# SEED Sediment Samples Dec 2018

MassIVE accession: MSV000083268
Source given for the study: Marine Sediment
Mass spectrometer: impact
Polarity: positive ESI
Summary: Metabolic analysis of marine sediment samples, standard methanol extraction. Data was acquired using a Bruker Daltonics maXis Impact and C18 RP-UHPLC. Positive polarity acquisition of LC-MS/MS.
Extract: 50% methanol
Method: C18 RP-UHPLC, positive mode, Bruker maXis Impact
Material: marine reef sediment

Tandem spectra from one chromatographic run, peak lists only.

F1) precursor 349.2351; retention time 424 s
strong (>30%): 349.1826 349.2334

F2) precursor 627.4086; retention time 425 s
strong (>30%): 627.4090
medium (5-30%): 624.0340
weak (<5%): 220.9298 331.1652 349.2381 479.9977 560.0179 625.0065

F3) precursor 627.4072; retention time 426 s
strong (>30%): 627.4094
medium (5-30%): 624.0319
weak (<5%): 158.9618 215.1288 216.9196 226.9543 288.9279 542.0065 625.0444

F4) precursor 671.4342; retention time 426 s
strong (>30%): 671.4330
medium (5-30%): 200.9533 668.4030 668.9061 669.4027
weak (<5%): 216.9241 262.9233

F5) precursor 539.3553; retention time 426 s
strong (>30%): 539.3544
weak (<5%): 200.9503 537.3406

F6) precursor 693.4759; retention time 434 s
strong (>30%): 693.4769
weak (<5%): 216.9227 226.9476

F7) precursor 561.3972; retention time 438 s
strong (>30%): 561.3964
weak (<5%): 128.9570 158.9626 288.9342 559.3690

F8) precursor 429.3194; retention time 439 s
strong (>30%): 429.3182
medium (5-30%): 311.2944
weak (<5%): 140.0677 158.9628 312.2975

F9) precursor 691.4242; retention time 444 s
strong (>30%): 691.4233
medium (5-30%): 158.9650 216.9265 226.9493 689.4457

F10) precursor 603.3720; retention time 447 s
strong (>30%): 603.3728
medium (5-30%): 128.9530 200.9513 216.9207 262.9280 330.9027

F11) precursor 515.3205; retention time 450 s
strong (>30%): 515.3194
weak (<5%): 128.9525

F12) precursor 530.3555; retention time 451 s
strong (>30%): 200.9535 497.3202 497.8208 530.3477

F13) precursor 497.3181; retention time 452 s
strong (>30%): 497.3190
medium (5-30%): 90.9759 158.9634
weak (<5%): 103.0740 128.9532 494.3125

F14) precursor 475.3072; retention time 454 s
strong (>30%): 475.3072
weak (<5%): 200.9507 473.3447

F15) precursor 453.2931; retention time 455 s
strong (>30%): 453.2934

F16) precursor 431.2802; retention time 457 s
strong (>30%): 431.2790
medium (5-30%): 90.9761 158.9624 311.2918

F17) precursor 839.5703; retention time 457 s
strong (>30%): 839.5714
weak (<5%): 158.9621 216.9261 226.9501 227.2018 362.9291 430.9129

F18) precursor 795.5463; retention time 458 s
strong (>30%): 795.5433
weak (<5%): 200.9513 226.9542

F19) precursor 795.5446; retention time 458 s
strong (>30%): 795.5439
weak (<5%): 158.9633

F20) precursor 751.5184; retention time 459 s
strong (>30%): 751.5181
weak (<5%): 216.9228

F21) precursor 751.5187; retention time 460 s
strong (>30%): 751.5187
weak (<5%): 216.9208

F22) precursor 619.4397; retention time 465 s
strong (>30%): 619.4398
medium (5-30%): 540.0067
weak (<5%): 289.9426 290.9289 331.9524 351.9587 373.9637 393.9711 395.9688 413.9792 415.9739 455.9865 457.9837 475.9956 477.9874 541.0085 558.0160

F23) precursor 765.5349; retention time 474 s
strong (>30%): 765.5345
medium (5-30%): 200.9511 226.9510
weak (<5%): 174.9522 218.9157

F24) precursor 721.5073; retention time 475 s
strong (>30%): 721.5074
medium (5-30%): 200.9550 226.9576 437.1934
weak (<5%): 174.9552 216.9261 310.9272 438.2063 718.9727

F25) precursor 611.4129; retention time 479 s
strong (>30%): 611.4125
medium (5-30%): 200.9520
weak (<5%): 90.9785 128.9528 226.9506 336.9217

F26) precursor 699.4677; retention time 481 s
strong (>30%): 699.4667
medium (5-30%): 226.9514
weak (<5%): 90.9777 128.9534 158.9643 200.9515 310.9296 696.4590

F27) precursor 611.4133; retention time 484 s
strong (>30%): 200.9531 611.4122
weak (<5%): 226.9548 336.9277 577.3693

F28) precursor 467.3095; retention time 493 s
strong (>30%): 467.3087
medium (5-30%): 128.9539 465.2650
weak (<5%): 216.9200

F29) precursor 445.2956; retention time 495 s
strong (>30%): 445.2958
medium (5-30%): 443.3001

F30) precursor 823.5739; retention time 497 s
strong (>30%): 823.5762
weak (<5%): 200.9531 216.9232 226.9523
